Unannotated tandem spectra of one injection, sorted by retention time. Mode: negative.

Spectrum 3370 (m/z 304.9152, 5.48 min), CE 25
(146.961, 167)
(174.956, 1000)
(248.924, 13)
(276.920, 15)
(304.915, 33)

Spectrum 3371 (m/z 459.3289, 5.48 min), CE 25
(112.985, 9)
(113.954, 8)
(174.955, 12)
(254.920, 18)
(303.321, 8)
(459.329, 1000)

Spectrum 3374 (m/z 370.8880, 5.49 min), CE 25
(132.980, 125)
(166.924, 1000)
(174.956, 663)
(234.912, 253)
(252.261, 119)
(254.172, 119)
(302.896, 124)

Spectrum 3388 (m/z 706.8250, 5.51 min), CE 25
(112.985, 356)
(174.955, 380)
(228.994, 191)
(304.914, 1000)
(434.873, 767)

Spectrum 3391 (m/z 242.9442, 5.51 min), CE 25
(146.961, 249)
(148.957, 15)
(174.956, 1000)

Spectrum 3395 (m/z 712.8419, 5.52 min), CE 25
(107.845, 70)
(111.900, 74)
(112.985, 154)
(147.184, 73)
(174.957, 221)
(214.092, 217)
(304.915, 1000)
(372.903, 165)
(485.949, 74)
(599.576, 86)
(677.402, 90)

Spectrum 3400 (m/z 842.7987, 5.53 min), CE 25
(112.985, 1000)
(141.121, 652)
(186.987, 648)
(200.808, 635)
(304.920, 738)
(434.871, 789)

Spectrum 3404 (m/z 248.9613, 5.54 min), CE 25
(112.985, 1000)
(136.932, 14)
(180.912, 132)
(180.924, 69)
(180.973, 32)
(198.922, 13)

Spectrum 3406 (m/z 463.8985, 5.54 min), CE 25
(98.102, 189)
(135.997, 176)
(174.958, 324)
(191.946, 1000)
(214.243, 516)
(259.933, 323)
(419.167, 266)

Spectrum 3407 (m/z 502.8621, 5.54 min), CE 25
(174.956, 651)
(214.443, 290)
(304.915, 1000)

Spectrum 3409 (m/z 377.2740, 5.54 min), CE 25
(104.953, 1000)
(172.941, 270)
(174.956, 553)
(215.149, 578)
(240.933, 244)

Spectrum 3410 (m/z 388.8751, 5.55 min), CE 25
(81.062, 107)
(85.067, 99)
(174.956, 1000)
(184.950, 169)
(252.910, 230)
(260.081, 103)
(276.898, 110)

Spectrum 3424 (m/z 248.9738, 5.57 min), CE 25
(112.985, 1000)
(136.910, 10)
(136.932, 11)
(180.912, 122)
(180.924, 69)
(180.973, 26)
(198.922, 12)
(248.974, 782)

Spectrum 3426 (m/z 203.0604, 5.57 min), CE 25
(101.858, 10)
(114.938, 63)
(115.920, 18)
(118.966, 85)
(146.961, 14)
(156.955, 19)
(156.999, 64)
(158.998, 54)
(161.013, 1000)
(175.064, 15)
(184.950, 15)
(201.044, 21)
(203.061, 219)

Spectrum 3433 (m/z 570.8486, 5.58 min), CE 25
(112.985, 130)
(119.130, 98)
(174.956, 453)
(217.969, 95)
(254.232, 104)
(304.915, 1000)
(362.133, 108)
(434.875, 426)
(515.143, 111)

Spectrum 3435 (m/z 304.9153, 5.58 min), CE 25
(146.961, 168)
(174.956, 1000)
(248.925, 13)
(276.921, 17)
(304.915, 32)

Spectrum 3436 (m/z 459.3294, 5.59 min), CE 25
(102.956, 90)
(140.978, 63)
(172.978, 61)
(174.956, 222)
(186.930, 79)
(216.130, 102)
(222.145, 70)
(254.917, 156)
(322.907, 88)
(350.786, 65)
(459.329, 1000)

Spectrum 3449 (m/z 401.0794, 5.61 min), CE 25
(77.031, 102)
(112.985, 1000)
(129.976, 147)
(174.956, 149)
(180.973, 227)
(248.905, 166)
(248.959, 125)
(264.874, 134)
(264.940, 172)
(313.100, 317)
(331.110, 686)
(341.219, 112)
(357.089, 443)

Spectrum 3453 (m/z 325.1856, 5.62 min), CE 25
(102.887, 40)
(126.904, 85)
(146.960, 85)
(174.956, 138)
(189.008, 355)
(256.865, 57)
(279.856, 52)
(303.352, 47)
(325.185, 1000)

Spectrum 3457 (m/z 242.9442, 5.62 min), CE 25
(146.961, 274)
(148.956, 19)
(174.956, 1000)

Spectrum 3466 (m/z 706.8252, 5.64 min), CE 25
(112.985, 281)
(174.957, 242)
(217.965, 180)
(304.914, 1000)
(434.874, 872)
(621.804, 170)

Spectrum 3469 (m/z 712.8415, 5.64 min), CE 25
(90.080, 84)
(104.953, 85)
(112.985, 236)
(145.919, 86)
(165.956, 90)
(174.957, 166)
(214.182, 239)
(304.916, 1000)
(372.906, 153)

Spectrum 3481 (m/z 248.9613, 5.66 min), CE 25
(112.985, 1000)
(136.909, 11)
(136.932, 11)
(180.912, 110)
(180.923, 89)
(180.972, 34)
(198.924, 11)
(214.218, 15)

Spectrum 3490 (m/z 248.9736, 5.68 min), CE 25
(112.985, 1000)
(136.931, 11)
(180.912, 133)
(180.924, 58)
(180.973, 26)
(198.924, 15)
(248.974, 724)

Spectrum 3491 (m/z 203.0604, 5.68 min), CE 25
(114.049, 13)
(114.938, 78)
(118.966, 105)
(134.976, 13)
(135.941, 12)
(144.923, 14)
(146.961, 17)
(156.955, 19)
(157.000, 66)
(158.997, 31)
(161.013, 1000)
(166.903, 13)
(175.065, 27)
(184.951, 24)
(201.044, 22)
(203.060, 237)

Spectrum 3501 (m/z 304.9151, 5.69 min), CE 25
(146.961, 170)
(174.956, 1000)
(248.925, 13)
(276.920, 13)
(304.915, 32)

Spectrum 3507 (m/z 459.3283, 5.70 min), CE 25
(102.956, 36)
(143.962, 28)
(174.956, 56)
(190.905, 27)
(214.833, 26)
(225.148, 29)
(254.923, 59)
(459.329, 1000)

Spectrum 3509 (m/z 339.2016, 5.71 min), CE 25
(134.977, 91)
(158.928, 85)
(186.929, 66)
(202.964, 83)
(254.922, 65)
(291.889, 58)
(339.201, 1000)

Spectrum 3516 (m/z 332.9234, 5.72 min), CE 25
(112.985, 1000)
(169.150, 54)
(174.956, 119)
(180.973, 87)
(196.887, 74)
(214.233, 78)
(214.254, 82)
(264.938, 57)
(265.149, 271)
(286.958, 51)

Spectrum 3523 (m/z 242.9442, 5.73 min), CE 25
(146.961, 253)
(148.956, 16)
(174.956, 1000)

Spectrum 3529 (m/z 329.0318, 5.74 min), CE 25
(90.933, 540)
(108.991, 118)
(124.947, 169)
(146.923, 732)
(174.956, 1000)
(192.929, 611)
(193.988, 171)
(197.061, 777)
(198.936, 183)
(213.982, 491)
(241.050, 626)
(260.880, 253)
(282.859, 139)
(285.042, 268)
(301.951, 182)

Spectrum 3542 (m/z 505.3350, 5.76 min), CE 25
(154.008, 153)
(164.927, 688)
(174.956, 521)
(214.759, 401)
(225.195, 210)
(232.915, 382)
(361.115, 161)
(459.327, 1000)

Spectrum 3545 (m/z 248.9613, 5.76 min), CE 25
(112.985, 1000)
(180.912, 118)
(180.923, 65)
(180.973, 28)
(198.922, 14)

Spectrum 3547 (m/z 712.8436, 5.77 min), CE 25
(112.985, 236)
(174.955, 154)
(186.973, 76)
(214.805, 168)
(288.939, 105)
(301.947, 110)
(304.915, 1000)
(372.904, 164)
(508.826, 78)

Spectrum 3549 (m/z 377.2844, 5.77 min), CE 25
(104.953, 1000)
(117.989, 244)
(153.981, 229)
(174.956, 343)
(180.038, 244)
(240.931, 277)
(308.905, 290)

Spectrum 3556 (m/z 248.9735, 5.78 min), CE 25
(112.985, 1000)
(136.910, 13)
(136.932, 13)
(180.912, 111)
(180.923, 80)
(180.972, 33)
(198.922, 11)
(248.974, 861)

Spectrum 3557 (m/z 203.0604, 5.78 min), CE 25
(99.925, 13)
(114.938, 74)
(115.920, 14)
(118.966, 86)
(129.004, 12)
(156.999, 57)
(158.930, 13)
(158.997, 46)
(161.013, 1000)
(175.064, 14)
(184.877, 13)
(184.950, 17)
(201.045, 25)
(203.060, 212)

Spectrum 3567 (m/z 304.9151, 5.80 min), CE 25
(146.961, 172)
(174.956, 1000)
(248.925, 12)
(276.920, 17)
(304.915, 38)

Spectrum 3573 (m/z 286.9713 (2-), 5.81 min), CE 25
(79.599, 96)
(92.927, 110)
(100.430, 81)
(117.590, 87)
(130.128, 108)
(150.946, 115)
(156.895, 85)
(172.976, 92)
(174.956, 101)
(214.031, 213)
(218.951, 232)
(218.983, 1000)
(301.905, 181)
(308.843, 91)

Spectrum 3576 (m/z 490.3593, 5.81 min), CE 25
(217.962, 86)
(218.982, 193)
(286.937, 108)
(326.138, 78)
(340.700, 73)
(351.973, 73)
(490.359, 1000)

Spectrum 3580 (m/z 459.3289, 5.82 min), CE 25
(93.061, 18)
(102.955, 21)
(107.085, 17)
(167.103, 17)
(169.075, 19)
(174.955, 42)
(213.871, 33)
(254.921, 36)
(377.293, 20)
(459.329, 1000)

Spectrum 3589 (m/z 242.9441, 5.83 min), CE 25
(146.961, 266)
(148.956, 18)
(174.956, 1000)

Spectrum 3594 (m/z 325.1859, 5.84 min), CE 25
(104.953, 66)
(112.985, 42)
(126.905, 87)
(144.904, 50)
(144.942, 47)
(146.961, 96)
(174.956, 113)
(177.043, 38)
(188.949, 53)
(189.008, 293)
(213.831, 144)
(273.221, 37)
(291.986, 35)
(325.185, 1000)

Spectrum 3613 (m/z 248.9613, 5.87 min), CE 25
(112.985, 1000)
(136.932, 13)
(180.912, 125)
(180.924, 52)
(180.972, 25)

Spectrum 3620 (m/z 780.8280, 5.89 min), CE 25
(112.985, 523)
(162.946, 176)
(174.956, 374)
(194.079, 231)
(291.699, 248)
(304.914, 1000)
(604.694, 237)
(647.674, 276)

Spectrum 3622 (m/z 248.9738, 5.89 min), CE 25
(112.985, 1000)
(180.912, 125)
(180.924, 56)
(180.972, 32)
(248.974, 737)

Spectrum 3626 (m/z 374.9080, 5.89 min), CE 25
(102.956, 1000)
(112.985, 183)
(139.135, 76)
(170.944, 167)
(174.955, 124)
(193.142, 78)
(236.737, 76)
(238.877, 251)
(238.932, 151)

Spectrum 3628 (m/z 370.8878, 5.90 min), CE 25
(132.075, 127)
(152.142, 117)
(166.924, 1000)
(174.956, 482)
(214.810, 326)
(234.912, 338)
(276.696, 120)
(301.944, 152)

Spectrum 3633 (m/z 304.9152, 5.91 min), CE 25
(146.961, 164)
(174.956, 1000)
(248.925, 14)
(304.915, 30)

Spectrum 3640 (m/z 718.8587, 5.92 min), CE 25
(102.957, 169)
(112.985, 1000)
(174.956, 502)
(216.860, 153)
(242.944, 890)
(310.933, 287)
(378.860, 143)
(378.921, 228)
(446.850, 174)

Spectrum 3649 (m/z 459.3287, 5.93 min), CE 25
(174.956, 36)
(213.990, 70)
(254.920, 74)
(261.092, 24)
(322.903, 31)
(419.089, 25)
(459.329, 1000)

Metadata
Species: Homo sapiens
Acquired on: ABI Sciex 6600 TripleTOF
Preparation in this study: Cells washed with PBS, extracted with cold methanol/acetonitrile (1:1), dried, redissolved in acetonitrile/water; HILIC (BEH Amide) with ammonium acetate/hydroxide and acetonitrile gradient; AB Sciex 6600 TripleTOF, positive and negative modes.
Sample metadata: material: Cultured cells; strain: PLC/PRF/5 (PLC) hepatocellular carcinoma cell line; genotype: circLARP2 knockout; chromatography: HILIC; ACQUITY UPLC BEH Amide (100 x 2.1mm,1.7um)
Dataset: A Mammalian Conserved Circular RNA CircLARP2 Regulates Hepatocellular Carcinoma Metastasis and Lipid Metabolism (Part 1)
